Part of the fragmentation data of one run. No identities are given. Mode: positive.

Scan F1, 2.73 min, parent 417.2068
70.029=10
86.027=5
116.042=8
120.052=13
127.059=53
128.062=5
143.056=5
155.057=51
156.060=4
171.053=6
183.127=6
211.125=100
217.116=5
302.158=10

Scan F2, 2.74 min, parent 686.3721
70.029=44
86.063=31
120.052=33
127.059=41
129.075=53
143.056=31
155.057=66
171.054=73
181.075=51
189.066=46
199.088=50
215.120=35
226.102=34
444.240=100

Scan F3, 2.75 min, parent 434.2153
70.029=21
84.047=13
110.042=54
120.052=14
129.075=55
166.038=13
176.096=13
226.101=12
251.135=16
263.124=100
264.127=18
337.141=10
355.152=12
434.215=13

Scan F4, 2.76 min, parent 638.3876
120.053=27
129.075=41
169.111=89
189.066=47
197.108=67
240.118=34
268.151=41
311.160=31
334.130=31
399.253=57
408.254=29
436.249=38
507.290=35
638.387=100

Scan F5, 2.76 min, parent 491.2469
70.029=39
86.063=16
116.042=38
120.052=14
129.075=15
136.049=71
183.128=75
211.125=66
233.111=100
261.108=44
263.124=55
279.120=35
374.199=13
376.179=15

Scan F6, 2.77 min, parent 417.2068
70.029=16
86.063=7
110.042=6
116.042=11
120.052=17
127.059=66
128.062=6
129.074=6
155.057=58
156.061=7
183.128=6
211.125=100
212.128=4
217.115=6

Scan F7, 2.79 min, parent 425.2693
70.029=27
86.063=13
116.042=24
155.057=9
169.111=100
170.114=11
183.128=78
184.131=9
197.108=48
211.125=99
212.128=13
215.120=24
310.200=13
312.180=9

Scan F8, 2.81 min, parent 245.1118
70.029=14
98.028=5
103.024=7
120.052=48
125.043=3
126.051=3
131.022=3
148.051=4
153.041=13
154.049=100
155.052=5
172.089=19
217.115=7
245.112=8

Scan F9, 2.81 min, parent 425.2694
70.029=33
86.063=17
116.042=29
155.057=9
169.111=100
170.114=10
183.128=78
184.131=10
197.109=46
211.125=94
212.128=12
215.120=21
310.201=12
312.180=9

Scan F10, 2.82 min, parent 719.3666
120.052=15
143.056=18
155.057=20
171.054=55
189.066=41
244.114=31
245.103=18
302.123=78
341.172=100
342.175=15
359.146=25
699.369=21
717.358=15
719.366=23

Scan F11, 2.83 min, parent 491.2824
70.029=17
116.042=5
120.052=5
129.075=3
136.049=51
137.053=5
183.128=5
217.115=3
227.086=3
229.137=100
230.140=17
235.127=15
236.130=3
245.112=12

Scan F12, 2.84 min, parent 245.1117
70.029=16
98.029=5
103.024=8
120.052=53
121.056=3
126.051=4
131.022=4
148.051=4
153.042=15
154.049=100
155.052=4
172.090=21
217.115=9
245.111=7

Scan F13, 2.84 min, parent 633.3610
70.029=21
86.063=29
171.053=22
183.128=93
189.066=24
211.125=100
242.133=25
292.116=72
293.102=56
310.127=47
339.192=56
452.282=19
520.273=42
633.361=61

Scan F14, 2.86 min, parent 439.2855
70.029=17
86.063=9
98.028=8
126.027=10
129.076=2
167.095=2
183.128=21
184.131=3
195.092=4
211.125=13
229.137=100
230.140=15
326.196=65
327.199=13

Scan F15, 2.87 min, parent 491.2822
70.029=42
116.042=21
120.053=20
129.075=50
130.023=17
136.049=59
147.051=39
169.111=16
227.085=21
229.137=100
244.113=60
245.113=20
408.217=17
426.228=23

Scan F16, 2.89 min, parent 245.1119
70.029=13
98.028=19
103.024=9
111.997=3
120.052=79
121.056=4
126.051=3
137.045=3
153.041=13
154.049=100
155.052=5
172.089=18
217.115=6
245.112=8

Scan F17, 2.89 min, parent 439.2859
70.029=18
86.063=9
98.029=8
126.027=9
129.075=3
167.095=2
183.128=21
184.131=3
195.092=5
211.125=13
229.137=100
230.141=15
326.196=62
327.199=13

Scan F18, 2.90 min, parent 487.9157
70.029=15
116.042=16
120.052=12
155.057=9
169.111=62
175.097=15
197.109=16
226.137=9
245.112=100
246.115=16
338.124=15
411.228=10
428.256=51
429.258=11

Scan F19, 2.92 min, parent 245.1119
70.029=15
98.029=21
103.024=9
111.997=3
120.052=84
121.056=4
126.051=4
137.045=4
153.042=14
154.049=100
155.052=5
172.090=19
217.115=6
245.112=7

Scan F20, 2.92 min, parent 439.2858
70.029=23
86.063=13
98.029=9
126.027=9
129.075=4
183.128=43
184.131=4
195.093=4
211.125=22
229.137=100
230.140=15
231.150=3
326.197=59
327.199=12

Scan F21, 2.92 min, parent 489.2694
70.029=17
116.042=14
120.052=13
155.057=11
169.111=74
175.097=18
197.108=20
226.137=10
245.112=100
246.115=17
338.124=18
411.229=12
428.256=59
429.259=16

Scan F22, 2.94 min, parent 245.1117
70.029=16
98.029=23
103.023=11
111.997=5
120.052=78
121.056=5
126.051=4
137.044=5
153.042=13
154.049=100
155.053=4
172.089=16
217.115=6
245.111=6

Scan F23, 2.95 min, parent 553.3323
70.029=7
86.063=5
126.027=4
155.093=6
183.092=5
195.092=5
200.120=28
201.123=3
228.117=7
229.137=92
230.141=14
325.176=3
326.196=100
327.199=22

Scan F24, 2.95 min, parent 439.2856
70.029=24
86.063=15
98.029=8
116.042=11
126.027=11
183.128=99
184.131=13
211.125=70
212.128=10
229.137=100
230.140=15
324.216=7
326.196=58
327.200=12

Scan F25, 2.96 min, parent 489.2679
70.029=50
84.047=35
116.042=100
120.053=31
129.075=58
136.049=34
169.110=91
197.108=33
217.114=27
226.137=56
227.085=44
245.111=32
263.124=39
428.255=40

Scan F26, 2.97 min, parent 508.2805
70.029=26
120.052=27
136.049=85
155.057=42
183.128=38
217.115=77
233.111=37
244.149=100
245.112=30
252.119=29
261.108=33
337.213=81
338.216=19
365.209=51

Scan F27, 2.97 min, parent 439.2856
70.029=19
86.063=12
98.029=4
116.042=16
126.027=4
183.128=100
184.131=13
211.125=76
212.128=11
229.137=46
230.140=7
324.217=8
326.196=15
439.286=4

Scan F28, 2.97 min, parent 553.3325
70.029=8
86.063=6
126.027=4
129.075=3
155.094=5
183.092=5
195.092=5
200.119=28
201.123=4
228.116=7
229.137=91
230.140=13
326.196=100
327.199=21

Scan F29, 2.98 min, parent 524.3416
70.029=27
116.042=28
120.052=30
136.049=40
169.111=100
185.144=19
197.108=58
213.141=21
215.121=19
217.115=38
233.111=27
245.113=21
261.108=21
263.124=22

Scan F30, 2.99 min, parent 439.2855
70.029=21
86.063=14
98.029=5
116.042=19
126.027=5
183.128=100
184.131=14
211.125=74
212.128=11
229.137=30
230.141=5
324.217=8
326.196=10
439.286=3

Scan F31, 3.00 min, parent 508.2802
70.029=30
120.052=26
136.049=100
155.057=39
183.128=38
217.115=73
229.137=92
233.111=34
244.149=89
245.112=28
252.118=28
261.108=31
337.213=76
365.209=47

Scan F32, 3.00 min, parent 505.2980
70.029=38
120.052=24
136.049=100
147.088=17
155.057=61
183.128=47
217.115=48
229.137=80
233.111=18
244.149=60
245.112=17
252.119=24
337.213=56
365.209=27

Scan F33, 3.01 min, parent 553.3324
70.029=15
86.063=5
126.027=9
171.126=6
183.128=5
195.092=9
200.119=21
229.137=82
230.140=12
247.095=5
263.124=100
326.196=92
327.199=18
360.183=92

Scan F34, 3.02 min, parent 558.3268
70.029=9
98.029=2
126.027=5
166.063=2
167.095=2
171.126=8
195.093=5
199.124=4
263.124=100
264.127=18
360.183=94
361.186=24
362.188=3

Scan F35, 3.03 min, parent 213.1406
70.030=10
72.008=13
72.046=33
84.047=10
86.064=15
98.029=10
98.065=9
100.044=12
113.006=11
114.063=20
140.117=100
168.115=26
185.144=13
213.143=10

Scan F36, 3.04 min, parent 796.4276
86.063=17
155.057=20
169.110=20
171.054=26
183.127=51
211.125=34
254.135=25
292.117=46
293.101=44
310.127=51
339.192=63
340.195=17
520.273=100
521.276=32

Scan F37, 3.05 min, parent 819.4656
169.111=12
197.108=7
213.105=100
214.107=14
310.128=10
381.205=21
382.208=5
409.201=52
410.205=11
480.277=14
508.274=52
509.277=17
607.345=19
608.347=8

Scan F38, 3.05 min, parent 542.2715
70.029=23
84.048=13
120.052=15
129.075=19
136.049=18
166.064=11
169.111=36
197.108=16
215.120=16
226.137=18
263.124=100
264.127=18
326.159=13
405.173=12

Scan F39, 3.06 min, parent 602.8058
70.029=34
104.022=28
116.042=94
120.053=37
129.075=29
136.049=64
159.089=30
217.115=57
226.138=58
227.086=100
245.111=45
263.124=33
326.160=26
376.160=37

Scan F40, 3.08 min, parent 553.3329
70.029=13
126.027=8
136.049=6
167.095=5
171.127=7
183.128=5
195.092=7
200.119=18
229.137=66
230.141=9
263.124=100
326.196=70
327.200=15
360.182=85

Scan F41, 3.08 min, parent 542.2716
70.029=32
84.047=14
120.053=15
129.074=24
136.049=17
169.111=32
183.128=12
197.108=19
208.077=16
215.120=23
217.115=12
226.137=17
263.124=100
264.128=16

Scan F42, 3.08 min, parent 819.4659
70.029=10
169.111=16
171.054=12
197.109=9
213.105=100
214.107=12
310.127=12
381.205=22
409.201=53
410.204=13
480.277=13
508.272=56
509.276=17
607.344=17

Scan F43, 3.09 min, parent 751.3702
70.030=26
136.049=28
166.063=29
169.111=41
171.054=24
197.108=46
233.111=37
261.108=58
263.124=100
326.160=69
360.183=36
489.231=99
490.234=30
751.369=77

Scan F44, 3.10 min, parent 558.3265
70.029=10
98.028=3
126.027=5
136.050=3
166.064=2
167.095=3
171.127=8
195.093=5
199.124=4
263.124=100
264.127=18
360.182=86
361.185=21
362.188=3

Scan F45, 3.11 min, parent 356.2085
69.034=3
70.030=3
84.011=28
84.048=2
86.063=100
87.066=4
120.052=3
129.038=43
130.040=4
132.075=27
136.049=3
169.110=8
197.108=84
198.112=7

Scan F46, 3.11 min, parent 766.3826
116.042=42
155.093=36
169.111=42
197.109=35
217.115=41
226.138=43
227.085=86
245.098=100
326.160=42
415.194=43
744.386=65
744.887=68
745.388=43
766.381=72

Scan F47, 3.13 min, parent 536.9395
70.029=20
84.047=14
120.052=14
129.075=26
136.049=15
169.111=27
197.108=13
217.115=12
226.137=22
240.118=12
263.124=100
264.128=18
326.159=12
389.178=17

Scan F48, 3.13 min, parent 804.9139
129.075=12
166.063=12
209.073=6
226.138=9
240.118=8
263.124=100
264.128=17
326.161=7
389.178=17
588.302=8
633.312=8
673.845=7
674.346=6
804.913=77

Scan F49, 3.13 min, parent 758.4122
171.054=9
199.088=12
217.115=21
227.085=29
229.101=8
245.112=15
268.151=11
302.159=36
344.172=100
345.175=19
428.244=8
588.302=30
589.305=12
758.412=8

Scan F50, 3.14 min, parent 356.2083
70.029=11
84.010=23
84.046=13
86.063=100
87.067=9
110.041=9
112.082=9
120.052=26
129.038=40
129.077=14
132.075=27
195.130=11
197.108=80
229.135=11

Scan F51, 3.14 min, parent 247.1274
72.045=6
91.022=6
103.023=12
105.040=6
113.005=20
117.042=7
120.052=100
121.056=7
129.043=4
132.054=3
156.066=9
157.077=4
174.105=63
175.109=5

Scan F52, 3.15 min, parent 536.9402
70.029=24
84.047=17
120.052=13
129.075=28
136.049=15
169.111=26
197.109=13
217.115=13
226.138=22
240.118=12
245.112=12
263.124=100
264.127=17
389.178=17

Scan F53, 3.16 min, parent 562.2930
70.029=12
120.052=20
129.075=7
166.063=11
169.111=7
209.073=8
217.115=10
226.137=17
263.124=100
264.128=19
326.161=12
373.214=9
536.285=18
537.288=7

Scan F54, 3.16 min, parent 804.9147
84.047=8
129.075=12
166.063=12
169.111=8
197.108=7
226.138=10
240.118=10
263.124=100
264.128=17
326.160=8
389.178=16
588.303=7
633.314=8
804.914=59

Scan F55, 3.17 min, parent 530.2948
70.029=12
120.052=8
127.059=33
128.062=3
155.057=46
156.060=5
183.128=5
217.115=4
229.137=100
230.140=15
274.141=3
284.125=8
302.138=5
376.215=3

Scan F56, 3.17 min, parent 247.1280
85.007=5
91.022=9
103.023=13
105.039=10
113.005=24
117.041=5
120.052=100
121.056=6
130.036=4
154.049=6
156.065=7
157.077=4
174.105=61
175.110=5

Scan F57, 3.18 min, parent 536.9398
70.029=24
84.047=18
120.052=15
129.075=27
169.111=31
183.128=15
197.108=16
211.125=27
215.120=25
226.138=24
229.137=32
263.124=100
264.127=17
389.179=15

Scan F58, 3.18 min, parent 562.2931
70.029=13
120.052=21
129.075=9
166.063=11
169.111=8
209.073=7
217.115=11
226.137=19
263.124=100
264.127=19
326.161=12
373.216=9
389.211=8
536.285=17

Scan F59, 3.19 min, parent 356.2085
70.029=4
84.011=37
86.063=100
87.067=6
98.065=4
110.042=5
120.052=5
129.038=10
132.075=33
141.041=11
152.082=5
197.108=71
198.112=8
225.106=3

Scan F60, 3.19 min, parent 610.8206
70.029=15
120.052=11
129.075=11
166.063=14
169.110=9
209.074=8
217.115=59
218.118=11
226.137=29
245.112=24
263.124=100
264.127=19
326.160=14
389.211=12

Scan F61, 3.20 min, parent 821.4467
169.111=47
183.128=26
215.121=57
263.124=29
266.099=35
338.125=30
351.193=100
352.196=43
360.182=65
379.189=54
409.202=39
437.197=60
478.262=44
817.952=41

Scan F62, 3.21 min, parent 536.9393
70.029=25
84.047=18
129.075=26
136.049=18
169.111=30
183.128=17
197.108=18
211.126=28
215.120=30
226.137=24
229.137=23
263.124=100
264.127=19
389.177=17

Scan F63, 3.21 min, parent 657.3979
70.029=3
126.027=3
169.111=4
171.127=8
195.092=3
197.108=5
199.124=14
263.124=53
264.127=9
296.183=2
360.182=100
361.186=27
362.188=3
459.255=4

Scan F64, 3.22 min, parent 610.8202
70.029=23
120.052=16
129.075=15
169.110=12
183.128=13
211.125=13
217.115=61
218.118=11
226.137=27
245.112=23
263.124=100
264.127=21
326.160=15
389.210=13

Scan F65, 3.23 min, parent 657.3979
70.029=5
126.027=3
169.111=4
171.126=10
173.106=4
195.093=4
197.108=6
199.124=16
201.104=5
263.124=60
264.128=10
360.183=100
361.186=26
459.255=4

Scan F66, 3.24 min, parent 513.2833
70.029=13
120.052=17
171.127=30
195.093=8
199.124=9
217.115=16
245.098=100
246.101=15
342.171=28
358.204=10
427.264=13
455.260=31
456.263=11
472.288=16

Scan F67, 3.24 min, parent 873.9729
183.128=6
263.124=5
266.099=13
289.149=5
351.193=53
352.196=11
379.189=36
380.192=8
450.266=18
478.261=41
479.265=11
591.349=8
644.384=6
873.972=100

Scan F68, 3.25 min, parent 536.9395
70.029=28
84.047=20
120.052=22
129.075=33
136.049=21
169.111=34
197.108=15
217.115=17
226.137=23
229.137=19
240.119=12
263.124=100
264.127=17
389.178=17

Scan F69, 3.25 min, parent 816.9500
175.097=8
183.128=9
266.099=22
351.193=80
352.196=17
379.190=53
380.192=12
450.266=24
451.270=6
478.262=52
479.265=16
530.339=9
591.350=10
816.950=100

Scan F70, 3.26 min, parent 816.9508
175.097=9
183.128=15
266.099=26
351.193=100
352.196=22
379.190=61
380.193=15
450.266=27
451.270=9
478.262=59
479.265=17
530.339=11
591.349=10
816.949=96

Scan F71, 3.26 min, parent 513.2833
70.029=21
110.042=12
116.042=19
120.053=23
171.127=34
199.124=12
217.115=15
229.138=13
245.097=100
246.101=12
342.172=33
427.265=13
455.261=32
472.288=12

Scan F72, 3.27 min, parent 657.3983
70.029=8
120.052=7
129.075=5
169.110=6
171.127=9
197.108=7
199.124=17
226.137=6
227.086=5
229.137=5
263.124=62
264.127=10
360.183=100
361.186=27

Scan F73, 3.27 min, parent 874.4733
120.052=15
189.066=15
229.137=15
244.114=15
263.124=53
266.098=15
341.172=17
351.193=67
352.196=13
360.185=15
379.190=51
450.267=20
478.262=48
874.469=100

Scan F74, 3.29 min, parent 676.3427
70.029=8
104.022=7
120.052=10
166.063=11
209.073=6
217.115=10
226.138=14
229.083=7
245.112=7
263.124=100
264.128=18
326.160=7
376.161=15
676.342=10

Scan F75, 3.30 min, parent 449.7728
70.029=41
86.063=60
116.042=32
120.053=61
171.127=33
183.128=29
214.113=25
217.115=30
231.152=37
245.112=33
342.172=39
413.223=24
430.251=100
431.252=29

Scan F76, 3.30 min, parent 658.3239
70.029=10
116.042=32
197.108=7
199.124=10
217.115=22
226.137=28
227.085=40
245.109=7
263.124=32
326.160=7
340.122=11
360.183=100
361.186=21
585.338=7

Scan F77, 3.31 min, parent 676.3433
70.029=9
104.022=7
120.052=12
166.063=12
189.066=13
217.115=10
226.137=15
263.124=100
264.128=18
375.194=10
376.161=15
460.287=13
488.283=12
676.344=10

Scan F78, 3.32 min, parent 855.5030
197.108=7
263.124=20
296.185=8
298.164=19
360.183=100
361.186=23
369.241=7
397.237=37
398.240=8
468.314=7
478.298=6
496.309=36
497.312=10
855.502=16

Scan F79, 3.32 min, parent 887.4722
183.128=8
233.112=7
252.119=7
261.109=9
337.214=36
338.217=6
365.210=46
366.213=9
480.278=54
481.281=14
627.351=10
772.407=14
773.409=7
887.471=100

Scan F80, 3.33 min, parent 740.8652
166.063=10
185.071=9
217.115=22
226.138=15
233.078=15
245.112=11
263.124=100
264.127=18
351.193=18
379.189=10
478.261=9
610.820=10
611.322=8
714.384=14

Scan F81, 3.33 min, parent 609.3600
70.029=17
136.050=7
183.128=36
187.086=11
229.137=25
238.101=6
263.125=7
266.099=53
267.101=9
351.193=100
352.196=23
379.189=27
380.192=8
450.265=8

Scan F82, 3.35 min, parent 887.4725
155.057=6
183.128=9
233.111=7
252.119=7
261.109=10
337.214=37
338.216=7
365.210=50
366.213=9
480.278=57
481.281=14
627.351=10
772.407=14
887.472=100

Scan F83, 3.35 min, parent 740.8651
70.029=9
166.063=10
185.070=7
217.115=21
226.137=16
233.078=13
245.112=11
263.124=100
264.127=17
351.193=15
379.189=10
478.260=7
610.819=7
714.385=13

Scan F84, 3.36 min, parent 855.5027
197.109=8
263.125=23
296.184=8
298.164=20
360.183=100
361.185=23
369.240=6
397.237=35
398.240=7
468.314=7
478.298=6
496.309=31
497.312=8
855.500=12

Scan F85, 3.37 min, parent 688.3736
116.042=22
169.111=100
170.114=12
197.109=23
338.125=62
339.128=12
409.201=55
410.205=14
437.198=77
438.201=20
550.285=17
568.333=15
568.835=12
573.314=14

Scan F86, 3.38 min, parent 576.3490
70.029=18
86.063=37
155.057=17
183.128=30
211.125=23
231.153=52
342.193=19
390.722=46
391.224=23
404.719=100
405.221=52
447.266=29
447.768=19
461.264=26

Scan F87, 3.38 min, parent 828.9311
226.101=17
244.113=25
341.172=100
342.175=19
395.222=7
406.202=7
434.198=21
436.250=7
526.267=12
531.254=8
644.341=11
645.345=10
673.340=24
674.343=10

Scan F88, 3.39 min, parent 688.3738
70.029=11
116.042=24
169.111=100
170.114=12
197.108=23
338.125=60
339.128=11
409.202=52
410.204=13
437.197=69
438.201=19
550.285=15
568.333=13
573.313=12

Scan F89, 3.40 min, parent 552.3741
70.029=10
86.063=6
126.028=3
183.128=40
184.131=5
211.125=49
212.129=7
229.137=100
230.141=14
306.206=4
324.217=9
342.229=5
439.285=3
552.373=7

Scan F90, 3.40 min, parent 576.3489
70.029=18
86.063=36
183.128=35
211.125=24
231.153=57
342.193=20
390.722=47
391.223=24
404.719=100
405.221=61
447.266=28
447.767=20
461.264=27
461.766=19

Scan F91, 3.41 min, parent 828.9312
226.101=16
244.113=25
341.172=100
342.174=19
395.222=7
406.202=7
434.198=20
436.250=7
526.267=11
531.254=8
644.341=10
645.343=10
673.339=23
674.343=10

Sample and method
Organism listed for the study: Skin microbe isolates
Instrument: impact HD
Medium: TSB
Setting: human skin isolate
Extract: SPE HLB, 100% MeOH elution
Material: culture extract of skin isolate
Study: Human Skin Microbiome Isolates
